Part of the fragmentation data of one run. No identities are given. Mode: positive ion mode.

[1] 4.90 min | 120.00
Mz: 60.0446 int: 100.0
Mz: 98.9787 int: 90.0
Mz: 58.0654 int: 77.3
Mz: 106.9485 int: 75.2
Mz: 56.9650 int: 71.5
Mz: 110.0600 int: 67.8
Mz: 90.9211 int: 55.7
Mz: 91.9290 int: 49.7
Mz: 59.0732 int: 48.9
Mz: 116.9859 int: 47.8
Mz: 118.0862 int: 40.8
Mz: 80.0543 int: 22.3
Mz: 100.0791 int: 21.3
Mz: 88.9427 int: 20.9

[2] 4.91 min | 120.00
Mz: 60.0446 int: 100.0
Mz: 98.9787 int: 83.5
Mz: 58.0654 int: 83.4
Mz: 106.9485 int: 82.9
Mz: 110.0600 int: 75.4
Mz: 56.9650 int: 64.2
Mz: 90.9211 int: 56.6
Mz: 59.0732 int: 54.9
Mz: 91.9290 int: 48.9
Mz: 116.9859 int: 46.4
Mz: 118.0862 int: 43.9
Mz: 80.0543 int: 26.3
Mz: 100.0791 int: 24.0
Mz: 101.1097 int: 20.2

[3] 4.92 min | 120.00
Mz: 60.0446 int: 100.0
Mz: 58.0654 int: 66.7
Mz: 98.9787 int: 66.7
Mz: 106.9484 int: 60.7
Mz: 56.9650 int: 60.6
Mz: 90.9211 int: 57.5
Mz: 110.0600 int: 56.9
Mz: 91.9289 int: 49.7
Mz: 59.0732 int: 39.6
Mz: 116.9859 int: 36.6
Mz: 118.0862 int: 28.9
Mz: 100.0791 int: 22.2
Mz: 88.9427 int: 21.4
Mz: 80.0543 int: 20.4

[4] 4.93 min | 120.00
Mz: 60.0446 int: 100.0
Mz: 58.0654 int: 80.3
Mz: 98.9787 int: 79.6
Mz: 106.9485 int: 71.7
Mz: 56.9651 int: 67.6
Mz: 110.0601 int: 66.6
Mz: 90.9211 int: 58.6
Mz: 59.0732 int: 50.4
Mz: 91.9290 int: 49.1
Mz: 116.9859 int: 42.0
Mz: 118.0863 int: 37.4
Mz: 80.0543 int: 23.5
Mz: 100.0791 int: 21.1
Mz: 88.9428 int: 20.7

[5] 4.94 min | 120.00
Mz: 60.0446 int: 100.0
Mz: 58.0654 int: 85.8
Mz: 98.9787 int: 79.8
Mz: 106.9485 int: 78.6
Mz: 110.0601 int: 73.7
Mz: 90.9211 int: 68.6
Mz: 56.9651 int: 60.7
Mz: 59.0732 int: 60.1
Mz: 91.9290 int: 57.2
Mz: 118.0863 int: 42.9
Mz: 116.9859 int: 42.2
Mz: 80.0543 int: 28.8
Mz: 88.9427 int: 22.2
Mz: 101.1097 int: 20.5

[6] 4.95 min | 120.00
Mz: 60.0446 int: 100.0
Mz: 58.0654 int: 93.9
Mz: 98.9787 int: 86.0
Mz: 106.9485 int: 77.2
Mz: 110.0600 int: 74.2
Mz: 56.9650 int: 71.3
Mz: 59.0732 int: 64.1
Mz: 90.9211 int: 61.3
Mz: 91.9290 int: 52.8
Mz: 116.9859 int: 47.5
Mz: 118.0862 int: 45.3
Mz: 80.0543 int: 27.7
Mz: 100.0791 int: 23.4
Mz: 56.0498 int: 23.3

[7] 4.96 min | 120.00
Mz: 60.0446 int: 100.0
Mz: 58.0654 int: 87.5
Mz: 98.9787 int: 76.4
Mz: 110.0600 int: 68.4
Mz: 106.9485 int: 66.7
Mz: 56.9650 int: 59.9
Mz: 59.0732 int: 55.5
Mz: 90.9211 int: 48.9
Mz: 91.9290 int: 42.4
Mz: 116.9859 int: 41.1
Mz: 118.0862 int: 39.5
Mz: 80.0543 int: 22.9
Mz: 100.0790 int: 22.5
Mz: 56.0498 int: 19.2

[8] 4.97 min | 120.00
Mz: 60.0446 int: 100.0
Mz: 58.0654 int: 87.8
Mz: 98.9787 int: 73.8
Mz: 110.0600 int: 66.7
Mz: 106.9484 int: 66.3
Mz: 56.9650 int: 66.2
Mz: 59.0732 int: 55.4
Mz: 90.9211 int: 54.4
Mz: 91.9290 int: 51.5
Mz: 116.9859 int: 38.2
Mz: 118.0862 int: 38.0
Mz: 80.0543 int: 25.6
Mz: 100.0791 int: 23.5
Mz: 88.9427 int: 21.1

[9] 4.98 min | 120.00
Mz: 60.0446 int: 100.0
Mz: 58.0654 int: 84.2
Mz: 110.0600 int: 65.4
Mz: 106.9484 int: 64.6
Mz: 98.9787 int: 60.2
Mz: 59.0732 int: 55.3
Mz: 56.9650 int: 54.4
Mz: 90.9211 int: 54.0
Mz: 91.9289 int: 45.6
Mz: 118.0862 int: 40.2
Mz: 116.9859 int: 36.7
Mz: 80.0543 int: 23.3
Mz: 100.0791 int: 19.9
Mz: 101.1096 int: 19.6

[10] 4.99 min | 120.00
Mz: 60.0446 int: 100.0
Mz: 58.0654 int: 80.1
Mz: 110.0601 int: 63.6
Mz: 98.9787 int: 63.0
Mz: 90.9211 int: 60.9
Mz: 106.9485 int: 57.9
Mz: 91.9290 int: 57.7
Mz: 56.9650 int: 54.8
Mz: 59.0732 int: 52.3
Mz: 118.0862 int: 37.6
Mz: 116.9859 int: 34.2
Mz: 80.0543 int: 22.7
Mz: 100.0791 int: 21.9
Mz: 88.9427 int: 21.9

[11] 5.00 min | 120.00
Mz: 60.0446 int: 100.0
Mz: 58.0654 int: 83.5
Mz: 110.0600 int: 70.3
Mz: 106.9485 int: 67.4
Mz: 98.9787 int: 64.9
Mz: 56.9651 int: 59.6
Mz: 59.0732 int: 56.3
Mz: 90.9211 int: 52.6
Mz: 91.9290 int: 49.2
Mz: 118.0862 int: 41.1
Mz: 116.9859 int: 39.0
Mz: 80.0543 int: 25.6
Mz: 100.0791 int: 21.5
Mz: 62.9292 int: 21.1

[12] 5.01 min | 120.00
Mz: 60.0446 int: 100.0
Mz: 58.0654 int: 76.4
Mz: 98.9787 int: 61.5
Mz: 106.9485 int: 58.7
Mz: 110.0601 int: 56.6
Mz: 56.9651 int: 53.9
Mz: 90.9211 int: 49.4
Mz: 59.0732 int: 47.4
Mz: 91.9290 int: 43.8
Mz: 118.0863 int: 35.1
Mz: 116.9859 int: 33.0
Mz: 80.0543 int: 22.2
Mz: 63.9288 int: 20.5
Mz: 100.0791 int: 20.2

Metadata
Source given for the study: Air samples (PM2.5)
Acquired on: Q Exactive HF-X
Preparation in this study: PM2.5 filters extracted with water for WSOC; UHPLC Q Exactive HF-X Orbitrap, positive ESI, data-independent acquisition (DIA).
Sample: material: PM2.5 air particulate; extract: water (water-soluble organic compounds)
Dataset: MCOH LC-Orbitrap HRMS ESI+ WSOC Dataset
Tags: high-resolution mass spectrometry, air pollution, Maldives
